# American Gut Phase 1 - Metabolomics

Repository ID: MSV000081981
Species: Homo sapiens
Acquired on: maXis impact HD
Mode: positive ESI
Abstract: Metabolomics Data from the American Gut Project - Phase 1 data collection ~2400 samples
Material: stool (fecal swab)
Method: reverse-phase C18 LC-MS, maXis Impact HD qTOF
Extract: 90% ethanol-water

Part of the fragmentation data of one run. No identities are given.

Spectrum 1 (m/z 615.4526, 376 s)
|mz|height %|
|---:|---:|
|227.2005|100|
|228.2040|16|
|615.4520|14|
|597.4220|12|
|133.0857|5|
|89.0595|5|
|598.4254|5|

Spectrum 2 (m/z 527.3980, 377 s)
|mz|height %|
|---:|---:|
|227.2002|100|
|228.2037|15|
|509.3689|14|
|527.3988|5|
|510.3720|4|

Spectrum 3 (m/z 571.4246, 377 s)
|mz|height %|
|---:|---:|
|227.2002|100|
|228.2034|15|
|553.3948|14|
|571.4241|10|
|89.0595|5|
|133.0855|5|
|554.3992|4|

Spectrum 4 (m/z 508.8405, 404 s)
|mz|height %|
|---:|---:|
|255.2325|100|
|227.1999|64|
|507.2943|17|
|256.2354|15|
|133.0851|10|
|228.2050|8|
|89.0577|7|
|255.1969|5|
|508.8409|5|
|500.3319|5|

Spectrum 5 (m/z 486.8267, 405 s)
|mz|height %|
|---:|---:|
|255.2312|100|
|485.2710|29|
|256.2345|18|
|133.0861|11|
|89.0579|10|
|211.2051|6|
|353.2790|5|
|149.1337|4|
|478.8122|4|

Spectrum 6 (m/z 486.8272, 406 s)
|mz|height %|
|---:|---:|
|255.2316|100|
|485.2708|28|
|256.2328|18|
|413.2532|8|
|211.2065|6|
|89.0580|6|
|133.0859|6|
|233.2223|5|
|95.0846|4|
|413.2877|4|

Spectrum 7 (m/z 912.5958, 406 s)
|mz|height %|
|---:|---:|
|912.5955|100|
|255.2299|17|
|256.2353|16|
|909.4635|7|
|908.6345|6|
|133.0875|5|
|257.2376|4|
|909.6399|4|
|910.4367|3|
|683.3784|3|

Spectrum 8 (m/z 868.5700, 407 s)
|mz|height %|
|---:|---:|
|868.5708|100|
|255.2304|10|
|864.6217|7|
|256.2348|7|
|865.6203|3|
|89.0595|3|
|257.2387|3|
|639.3522|2|
|133.0838|2|
|847.5889|1|

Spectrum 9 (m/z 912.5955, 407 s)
|mz|height %|
|---:|---:|
|912.5944|100|
|255.2319|14|
|908.6472|10|
|256.2347|10|
|909.4471|6|
|133.0870|5|
|909.6503|4|
|257.2390|3|
|910.4929|3|
|89.0576|2|

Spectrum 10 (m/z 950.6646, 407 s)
|mz|height %|
|---:|---:|
|255.2314|100|
|950.6681|39|
|133.0851|12|
|256.2369|11|
|89.0605|9|
|177.1158|6|

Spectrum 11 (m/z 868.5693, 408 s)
|mz|height %|
|---:|---:|
|868.5707|100|
|255.2332|7|
|256.2345|7|
|864.6187|7|
|639.3578|3|
|865.6198|3|
|257.2368|2|
|133.0873|2|
|640.3615|1|
|865.5374|1|

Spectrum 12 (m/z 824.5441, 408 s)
|mz|height %|
|---:|---:|
|824.5435|100|
|255.2311|8|
|256.2352|8|
|820.5903|6|
|595.3261|3|
|821.5979|3|
|257.2395|3|
|89.0603|2|

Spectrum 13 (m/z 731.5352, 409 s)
|mz|height %|
|---:|---:|
|255.2317|100|
|256.2355|18|
|731.5366|18|
|133.0862|6|
|89.0596|5|
|713.5065|5|

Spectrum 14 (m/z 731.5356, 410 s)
|mz|height %|
|---:|---:|
|255.2316|100|
|731.5355|29|
|256.2349|17|
|713.5036|10|
|133.0858|7|
|89.0594|6|

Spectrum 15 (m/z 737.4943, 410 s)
|mz|height %|
|---:|---:|
|735.4872|100|
|737.4942|10|

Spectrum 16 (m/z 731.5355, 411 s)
|mz|height %|
|---:|---:|
|255.2317|100|
|731.5347|31|
|256.2350|18|
|713.5045|11|
|133.0854|7|
|89.0596|5|

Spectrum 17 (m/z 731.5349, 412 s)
|mz|height %|
|---:|---:|
|255.2320|100|
|256.2354|17|
|731.5353|16|
|713.5029|6|
|133.0856|5|
|89.0595|5|

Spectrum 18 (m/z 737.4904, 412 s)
|mz|height %|
|---:|---:|
|735.4875|100|
|737.4940|10|

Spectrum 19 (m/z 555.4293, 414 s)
|mz|height %|
|---:|---:|
|255.2315|100|
|256.2356|15|
|537.4005|13|
|555.4310|6|
|538.4020|5|

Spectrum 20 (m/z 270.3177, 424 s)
|mz|height %|
|---:|---:|
|270.3169|100|
|269.2654|9|
|269.1112|5|

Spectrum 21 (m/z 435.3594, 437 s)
|mz|height %|
|---:|---:|
|435.3651|100|
|236.2463|81|
|266.9633|79|
|83.0863|73|
|239.1509|71|
|377.2650|65|
|133.0852|63|
|124.1225|61|
|126.1373|58|
|163.1517|58|

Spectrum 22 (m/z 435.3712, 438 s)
|mz|height %|
|---:|---:|
|98.9835|100|
|377.2621|31|
|133.0886|19|
|245.9651|15|
|78.9996|14|
|89.0579|14|
|435.3708|13|
|151.0993|12|
|210.1843|12|
|239.1482|12|

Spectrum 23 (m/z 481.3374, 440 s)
|mz|height %|
|---:|---:|
|283.2631|100|
|89.0609|33|
|133.0841|27|
|284.2671|26|
|479.3299|15|
|177.1109|14|
|239.2338|9|
|221.1380|8|
|87.0428|7|
|283.2191|6|

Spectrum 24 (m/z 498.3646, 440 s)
|mz|height %|
|---:|---:|
|283.2634|100|
|284.2666|12|
|492.3276|7|
|89.0593|7|
|239.2416|5|

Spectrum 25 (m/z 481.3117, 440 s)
|mz|height %|
|---:|---:|
|283.2625|100|
|481.3091|74|
|284.2660|22|
|133.0856|19|
|89.0596|14|
|177.1133|10|
|221.1375|5|
|239.2324|5|
|155.1004|4|
|178.1124|4|

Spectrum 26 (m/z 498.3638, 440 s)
|mz|height %|
|---:|---:|
|283.2629|100|
|284.2660|18|
|239.2397|8|
|89.0598|7|
|133.0843|4|

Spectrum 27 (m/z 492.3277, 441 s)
|mz|height %|
|---:|---:|
|283.2627|100|
|284.2640|21|
|133.0872|12|
|89.0610|12|
|171.1380|5|
|285.2725|5|
|177.1070|5|

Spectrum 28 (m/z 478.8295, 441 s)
|mz|height %|
|---:|---:|
|283.2617|100|
|89.0603|24|
|133.0852|21|
|284.2684|18|
|177.1123|14|
|98.9839|8|
|239.2390|6|
|232.1249|5|
|166.0860|5|
|87.0441|5|

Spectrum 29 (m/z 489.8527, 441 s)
|mz|height %|
|---:|---:|
|283.2614|100|
|284.2686|31|
|133.0855|15|
|89.0586|11|
|177.1075|8|
|131.0712|7|
|488.2870|7|
|121.0992|7|
|171.1353|6|
|255.2391|6|

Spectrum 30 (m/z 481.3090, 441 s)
|mz|height %|
|---:|---:|
|481.3072|100|
|283.2639|73|
|284.2670|21|
|133.0844|14|
|89.0609|13|
|239.2394|8|
|177.1076|6|
|95.0863|4|

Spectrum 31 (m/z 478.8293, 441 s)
|mz|height %|
|---:|---:|
|283.2617|100|
|284.2681|26|
|89.0582|21|
|133.0847|15|
|177.1137|6|
|239.2334|6|
|87.0439|5|
|285.2749|4|

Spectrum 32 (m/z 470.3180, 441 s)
|mz|height %|
|---:|---:|
|283.2611|100|
|284.2649|26|
|470.3194|16|
|166.0892|10|
|239.2370|9|
|397.2509|8|
|97.0989|7|
|467.2713|7|
|467.5533|6|
|89.0597|6|

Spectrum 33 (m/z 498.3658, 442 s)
|mz|height %|
|---:|---:|
|283.2638|100|
|284.2626|24|
|89.0572|9|
|495.3220|9|
|133.0868|7|
|210.1155|7|
|495.5804|5|
|177.1103|5|
|492.3300|5|
|479.3778|4|

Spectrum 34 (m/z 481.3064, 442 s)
|mz|height %|
|---:|---:|
|481.3090|100|
|283.2621|53|
|284.2644|9|
|133.0854|9|
|89.0592|7|
|239.2389|5|
|479.3314|4|
|177.1115|4|
|87.0449|2|
|221.1390|2|

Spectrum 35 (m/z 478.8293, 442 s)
|mz|height %|
|---:|---:|
|283.2630|100|
|284.2659|24|
|89.0597|20|
|188.1039|10|
|133.0873|6|
|239.2328|5|
|87.0481|5|
|285.2686|5|
|254.1411|4|
|95.0857|4|

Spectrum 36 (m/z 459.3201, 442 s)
|mz|height %|
|---:|---:|
|283.2633|100|
|133.0868|19|
|457.3461|18|
|177.1126|16|
|89.0597|14|
|284.2667|13|
|457.2796|6|
|239.2240|5|
|322.3049|5|
|176.1139|4|

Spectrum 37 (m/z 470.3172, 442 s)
|mz|height %|
|---:|---:|
|283.2619|100|
|284.2700|36|
|89.0592|18|
|133.0826|11|
|470.3119|6|
|239.2332|6|
|285.2658|6|
|340.2112|5|
|87.0424|5|
|466.7853|5|

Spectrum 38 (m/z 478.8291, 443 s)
|mz|height %|
|---:|---:|
|283.2635|100|
|177.1106|18|
|255.2298|17|
|284.2691|17|
|89.0583|12|
|133.0862|7|
|239.2376|7|
|199.1290|7|
|210.1199|7|
|243.1555|6|

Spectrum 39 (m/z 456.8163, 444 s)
|mz|height %|
|---:|---:|
|283.2642|100|
|177.1125|16|
|254.1511|13|
|323.1400|12|
|261.2401|10|
|89.0655|9|
|196.0776|9|
|131.0669|9|
|169.1583|7|
|85.1051|7|

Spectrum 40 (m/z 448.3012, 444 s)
|mz|height %|
|---:|---:|
|283.2617|100|
|255.2362|25|
|281.1526|24|
|177.1117|20|
|89.0589|20|
|95.0869|17|
|284.2739|15|
|430.3511|13|
|239.2373|13|
|109.1039|11|

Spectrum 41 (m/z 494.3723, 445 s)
|mz|height %|
|---:|---:|
|255.2317|100|
|256.2349|21|
|283.2665|16|
|255.1987|9|
|252.1967|7|
|273.2189|6|
|256.1921|6|
|124.0785|5|
|374.7580|5|
|93.0690|4|

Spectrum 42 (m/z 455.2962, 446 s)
|mz|height %|
|---:|---:|
|455.2963|100|
|153.1263|9|
|149.1320|9|
|316.2682|9|
|283.2660|8|
|271.1329|7|
|177.1082|6|
|339.9117|6|
|396.2329|6|
|143.0687|5|

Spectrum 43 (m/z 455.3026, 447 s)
|mz|height %|
|---:|---:|
|455.2962|100|
|171.1395|11|
|395.7268|11|
|211.1000|9|
|436.3686|9|
|167.1121|9|
|203.0342|8|
|186.1241|7|
|242.1597|7|
|291.1794|7|

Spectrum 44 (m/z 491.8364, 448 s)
|mz|height %|
|---:|---:|
|283.2628|100|
|255.2319|12|
|309.2839|12|
|284.2635|9|
|320.1897|8|
|310.2837|7|
|133.0840|6|
|265.2514|6|
|279.8194|6|
|138.0091|5|

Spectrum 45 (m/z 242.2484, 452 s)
|mz|height %|
|---:|---:|
|242.2492|100|
|85.1004|26|

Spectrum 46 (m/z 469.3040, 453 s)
|mz|height %|
|---:|---:|
|467.5538|100|
|283.2620|71|
|177.1163|55|
|466.5447|52|
|147.0655|45|
|187.0730|45|
|135.1144|43|
|151.0981|43|
|349.1898|42|
|384.1186|42|

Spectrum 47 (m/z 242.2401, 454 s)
|mz|height %|
|---:|---:|
|220.8801|100|
|153.0925|89|
|85.1000|78|
|85.9338|70|
|145.9839|65|
|161.0829|51|
|93.0720|49|

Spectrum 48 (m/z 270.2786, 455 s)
|mz|height %|
|---:|---:|
|270.2807|100|
|85.1006|4|
|103.1034|3|
|116.9113|2|
|97.1011|2|
|200.9258|1|
|208.1112|1|

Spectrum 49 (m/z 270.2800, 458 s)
|mz|height %|
|---:|---:|
|270.2766|100|
|85.1008|6|
|209.2467|4|
|151.1523|4|
|153.1277|4|
|195.1147|4|
|251.1444|3|

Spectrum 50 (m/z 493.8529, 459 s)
|mz|height %|
|---:|---:|
|283.2633|100|
|284.2662|18|
|477.3795|17|
|133.0857|9|
|177.1114|6|

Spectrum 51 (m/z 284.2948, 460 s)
|mz|height %|
|---:|---:|
|284.2970|100|
|99.0801|3|
|265.2441|3|
|95.0854|2|
|153.1311|2|
|113.0617|2|
|81.0722|2|
|111.0296|2|
|163.1510|2|
|103.0944|2|

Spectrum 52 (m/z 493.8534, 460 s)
|mz|height %|
|---:|---:|
|283.2632|100|
|284.2657|15|
|133.0857|12|
|478.3759|10|
|485.3466|9|
|373.2135|7|
|210.1193|7|
|177.1128|7|
|477.3834|6|
|83.0840|6|

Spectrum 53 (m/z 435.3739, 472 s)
|mz|height %|
|---:|---:|
|98.9837|100|
|433.3088|19|
|247.0228|11|
|124.0835|11|
|151.0977|10|
|196.9791|10|
|213.0007|9|
|222.0531|9|
|165.0888|9|
|198.0094|7|

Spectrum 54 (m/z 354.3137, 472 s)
|mz|height %|
|---:|---:|
|331.3012|100|
|354.3175|70|
|313.2898|47|
|349.3136|24|
|95.0145|16|
|117.0814|14|
|83.0732|11|
|145.1050|11|
|332.3056|11|
|79.0207|10|

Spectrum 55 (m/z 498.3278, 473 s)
|mz|height %|
|---:|---:|
|311.2948|100|
|89.0594|44|
|312.2980|35|
|495.8249|33|
|495.5713|25|
|133.0857|24|
|495.3210|19|
|177.1117|14|
|87.0406|13|
|134.0886|7|

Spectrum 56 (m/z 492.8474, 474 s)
|mz|height %|
|---:|---:|
|311.2945|100|
|312.3009|17|
|89.0612|11|
|133.0864|10|
|102.0694|6|
|177.1121|5|
|171.1368|4|
|81.0701|4|

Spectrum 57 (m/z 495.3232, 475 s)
|mz|height %|
|---:|---:|
|495.3231|100|
|311.2942|91|
|133.0849|16|
|312.2983|15|
|89.0594|13|
|177.1109|4|
|144.0762|4|
|484.3344|4|
|267.2682|4|

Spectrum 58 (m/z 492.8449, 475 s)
|mz|height %|
|---:|---:|
|311.2937|100|
|312.2984|22|
|133.0878|19|
|89.0597|16|
|351.2003|7|
|267.2732|5|
|297.2785|5|
|484.8340|5|
|177.1117|4|
|87.0426|4|

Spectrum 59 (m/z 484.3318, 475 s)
|mz|height %|
|---:|---:|
|311.2924|100|
|312.3004|31|
|89.0579|9|
|133.0826|9|
|481.3524|8|
|377.2207|7|
|87.0456|6|
|177.1084|6|
|313.2972|5|
|482.3377|5|

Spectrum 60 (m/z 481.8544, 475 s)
|mz|height %|
|---:|---:|
|311.2964|100|
|89.0603|18|
|312.2947|12|
|95.0834|11|
|463.4220|10|
|210.1207|7|
|171.1400|6|
|191.1800|6|
|243.1465|6|
|479.2736|6|

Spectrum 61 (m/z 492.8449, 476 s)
|mz|height %|
|---:|---:|
|311.2936|100|
|89.0599|14|
|133.0880|13|
|312.2962|11|
|144.0774|6|
|177.1154|5|
|313.2987|5|
|283.2635|5|
|267.2678|4|

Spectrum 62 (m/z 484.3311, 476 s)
|mz|height %|
|---:|---:|
|311.2915|100|
|312.3004|16|
|267.2690|10|
|89.0609|8|
|133.0853|7|
|471.2893|5|
|95.0841|5|
|313.3002|5|
|166.0852|4|

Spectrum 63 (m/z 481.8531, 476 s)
|mz|height %|
|---:|---:|
|311.2943|100|
|312.2962|23|
|227.1975|15|
|85.1052|13|
|479.3669|8|
|267.2628|8|
|463.4137|7|
|239.1529|6|
|97.1017|6|
|254.1409|6|

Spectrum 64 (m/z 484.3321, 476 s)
|mz|height %|
|---:|---:|
|311.2938|100|
|312.2981|14|
|133.0845|12|
|95.0839|8|
|267.2652|8|
|111.1161|6|
|365.2679|5|
|123.1144|5|
|90.0644|5|
|214.1597|5|

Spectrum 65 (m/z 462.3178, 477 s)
|mz|height %|
|---:|---:|
|311.2929|100|
|95.0866|17|
|312.3053|15|
|405.2860|15|
|89.0629|13|
|83.0876|11|
|85.1008|11|
|133.0449|11|
|133.0838|11|
|201.1587|11|

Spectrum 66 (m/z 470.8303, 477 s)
|mz|height %|
|---:|---:|
|311.2921|100|
|89.0595|58|
|312.2945|16|
|267.2653|11|
|133.0890|10|
|469.3148|10|
|290.2845|9|
|231.2306|8|
|219.0996|8|
|95.0887|8|

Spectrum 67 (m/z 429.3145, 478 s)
|mz|height %|
|---:|---:|
|311.2941|100|
|89.0585|43|
|133.0852|38|
|312.2918|25|
|171.1376|11|
|133.0676|10|
|227.1975|10|
|427.3133|8|
|177.0932|7|
|161.1158|6|

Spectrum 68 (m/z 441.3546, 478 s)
|mz|height %|
|---:|---:|
|441.3530|100|
|286.1895|10|
|227.2009|8|
|309.2110|8|
|423.2059|7|
|117.0896|6|
|145.1024|6|
|133.0926|6|
|267.2894|6|
|311.2959|6|

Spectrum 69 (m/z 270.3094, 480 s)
|mz|height %|
|---:|---:|
|116.1142|100|

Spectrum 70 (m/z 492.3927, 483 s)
|mz|height %|
|---:|---:|
|311.2954|100|
|475.3598|20|
|312.2944|18|
|218.1191|14|
|185.1357|11|
|363.2503|10|
|99.0795|9|
|175.0938|9|
|219.9491|9|
|490.2966|8|

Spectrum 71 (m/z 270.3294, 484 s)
|mz|height %|
|---:|---:|
|85.0998|100|

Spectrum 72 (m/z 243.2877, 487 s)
|mz|height %|
|---:|---:|
|243.2861|100|
|85.1013|42|
|113.1304|28|
|88.8627|23|

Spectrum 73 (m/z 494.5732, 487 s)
|mz|height %|
|---:|---:|
|494.5659|100|
|311.2928|10|
|312.2953|7|
|291.2070|6|
|450.2243|6|
|327.2004|4|
|270.3108|4|
|427.2650|4|
|338.8139|3|
|317.3496|3|

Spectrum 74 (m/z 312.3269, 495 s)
|mz|height %|
|---:|---:|
|312.3223|100|
|158.9768|8|
|296.2866|8|
|270.2758|8|
|115.0758|7|
|135.0834|6|
|214.8770|6|
|181.1632|6|
|293.1057|6|
|270.3181|6|

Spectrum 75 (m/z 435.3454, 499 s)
|mz|height %|
|---:|---:|
|98.9835|100|
|116.9950|20|
|433.2981|13|
|216.8579|7|
|83.0895|6|
|214.0054|6|
|195.9908|6|
|210.9886|6|
|162.1881|5|
|196.9769|5|

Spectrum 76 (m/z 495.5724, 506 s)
|mz|height %|
|---:|---:|
|495.5720|100|
|98.9833|23|
|267.1691|22|
|493.3433|17|
|133.0896|12|
|435.3819|11|
|75.0261|11|
|101.0942|10|
|339.3200|10|
|242.2850|10|

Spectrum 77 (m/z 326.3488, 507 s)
|mz|height %|
|---:|---:|
|284.2944|100|
|285.2990|40|
|98.9831|9|
|302.8335|8|
|279.0762|6|
|282.3193|6|
|141.1284|5|
|247.2405|5|

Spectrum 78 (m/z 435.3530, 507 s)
|mz|height %|
|---:|---:|
|98.9856|100|
|116.9934|16|
|433.2968|11|
|279.0908|8|
|213.0069|8|
|311.2948|8|
|231.1371|6|
|250.2042|6|
|421.2131|6|
|415.3487|5|

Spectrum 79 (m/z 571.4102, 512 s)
|mz|height %|
|---:|---:|
|569.4039|100|
|115.1113|30|
|214.1559|19|
|185.1356|18|
|173.1526|14|
|569.3223|11|
|87.0438|10|
|184.1826|9|
|568.5850|8|
|569.5524|8|

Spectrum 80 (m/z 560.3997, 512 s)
|mz|height %|
|---:|---:|
|557.4390|100|
|558.4447|94|
|175.1321|27|
|117.0902|22|
|173.1539|17|
|311.2890|13|
|291.2166|12|
|557.3835|10|
|504.4139|9|
|200.1358|8|

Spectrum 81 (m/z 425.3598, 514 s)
|mz|height %|
|---:|---:|
|425.3585|100|
|87.0449|16|
|363.1884|15|
|197.1334|13|
|423.3129|12|
|117.0902|11|
|119.0819|10|
|94.0613|9|
|389.3282|9|
|400.7573|8|

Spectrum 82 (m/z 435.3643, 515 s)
|mz|height %|
|---:|---:|
|98.9838|100|
|116.9943|13|
|247.0051|13|
|433.2917|11|
|110.1023|7|
|214.9827|6|
|180.9898|6|
|179.0032|5|
|215.9890|5|
|93.0714|5|

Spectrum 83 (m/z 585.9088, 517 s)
|mz|height %|
|---:|---:|
|227.1976|100|
|585.9050|73|
|582.4086|28|
|89.0601|22|
|583.4090|18|
|135.1142|17|
|228.2040|16|
|345.2406|16|
|582.8971|15|
|247.1742|13|

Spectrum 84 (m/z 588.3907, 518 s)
|mz|height %|
|---:|---:|
|588.3837|100|
|227.1999|74|
|585.9163|46|
|586.4121|30|
|228.2040|23|
|81.0688|14|
|585.4156|10|
|175.1289|9|
|309.2810|9|
|586.4724|9|

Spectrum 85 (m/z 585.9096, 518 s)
|mz|height %|
|---:|---:|
|227.1987|100|
|585.9133|27|
|582.3990|13|
|228.2013|10|
|583.3856|8|
|558.0198|8|
|582.8897|7|
|583.4060|7|
|200.1694|7|
|583.9320|6|

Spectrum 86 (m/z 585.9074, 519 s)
|mz|height %|
|---:|---:|
|227.2002|100|
|585.9050|41|
|228.2008|16|
|95.0841|9|
|157.1236|9|
|583.3777|9|
|582.8676|9|
|243.1561|7|
|309.2748|7|
|111.0846|6|

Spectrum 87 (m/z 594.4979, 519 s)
|mz|height %|
|---:|---:|
|339.3245|100|
|310.3069|44|
|577.4539|28|
|227.2016|20|
|311.2980|18|
|340.3267|17|
|594.4943|15|
|592.4289|13|
|89.0577|12|
|578.4510|12|

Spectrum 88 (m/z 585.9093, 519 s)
|mz|height %|
|---:|---:|
|227.2006|100|
|585.9076|31|
|228.2020|24|
|345.3526|17|
|255.2336|14|
|582.3752|11|
|582.8640|10|
|583.3467|10|
|227.0288|9|
|183.1706|9|

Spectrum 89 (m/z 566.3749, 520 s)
|mz|height %|
|---:|---:|
|227.2017|100|
|566.3737|69|
|282.2800|34|
|564.4044|18|
|228.2052|14|
|310.3089|14|
|87.0450|12|
|117.0919|12|
|311.2920|10|
|309.2824|10|

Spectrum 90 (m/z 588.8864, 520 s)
|mz|height %|
|---:|---:|
|227.1985|100|
|588.8928|52|
|586.4227|23|
|228.1944|16|
|585.8993|15|
|310.3098|15|
|199.1701|13|
|558.0203|12|
|231.1922|12|
|255.2285|11|

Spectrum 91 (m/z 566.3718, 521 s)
|mz|height %|
|---:|---:|
|566.3712|100|
|227.2003|31|
|310.3170|11|
|282.2765|11|
|183.1764|9|
|564.3955|9|
|255.2330|8|
|327.3361|8|
|563.8843|7|
|311.3159|6|

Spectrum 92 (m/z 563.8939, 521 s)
|mz|height %|
|---:|---:|
|227.2002|100|
|561.3228|56|
|310.3110|25|
|561.3743|14|
|282.2851|13|
|185.1381|13|
|332.2369|12|
|175.1372|12|
|228.2048|12|
|333.1926|12|

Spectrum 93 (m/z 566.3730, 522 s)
|mz|height %|
|---:|---:|
|566.3746|100|
|227.1998|38|
|564.4004|25|
|310.3117|21|
|563.8967|15|
|283.2869|14|
|282.2772|12|
|87.0464|12|
|228.2061|11|
|281.3161|8|

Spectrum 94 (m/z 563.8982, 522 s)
|mz|height %|
|---:|---:|
|282.2786|100|
|227.2046|93|
|561.3216|83|
|310.3080|79|
|561.3736|58|
|175.1331|53|
|563.8911|40|
|183.1796|38|
|555.8796|32|
|177.1110|30|

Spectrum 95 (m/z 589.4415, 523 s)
|mz|height %|
|---:|---:|
|227.2000|100|
|199.1700|89|
|117.0903|53|
|255.2356|22|
|587.4139|19|
|115.1100|17|
|135.1044|15|
|310.3062|13|
|349.2650|11|
|84.9952|10|

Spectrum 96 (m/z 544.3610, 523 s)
|mz|height %|
|---:|---:|
|544.3640|100|
|227.2043|34|
|117.0898|14|
|215.1504|14|
|260.2992|13|
|183.1804|13|
|307.1822|13|
|542.3723|11|
|199.1355|11|
|363.2395|10|

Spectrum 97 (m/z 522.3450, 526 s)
|mz|height %|
|---:|---:|
|522.3458|100|
|227.2016|87|
|184.1342|54|
|519.3157|52|
|87.0422|51|
|117.0805|51|
|281.2415|49|
|101.0947|46|
|430.3530|44|
|97.0644|41|

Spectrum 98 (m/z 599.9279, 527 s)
|mz|height %|
|---:|---:|
|597.4337|100|
|173.1538|14|
|597.5172|7|
|214.1575|6|
|231.1705|6|
|115.1095|6|
|596.8878|6|

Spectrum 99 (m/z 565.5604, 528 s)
|mz|height %|
|---:|---:|
|282.2820|100|
|310.3112|95|
|311.3148|30|
|227.1983|20|
|309.3277|18|
|282.2519|17|
|563.3636|14|
|118.0913|13|
|191.1067|12|
|312.3322|12|

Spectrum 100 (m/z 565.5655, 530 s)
|mz|height %|
|---:|---:|
|565.5714|100|
|310.3092|69|
|282.2824|50|
|562.3282|18|
|117.0907|14|
|309.3347|13|
|327.3352|12|
|311.3145|10|
|563.3089|8|
|563.3654|8|
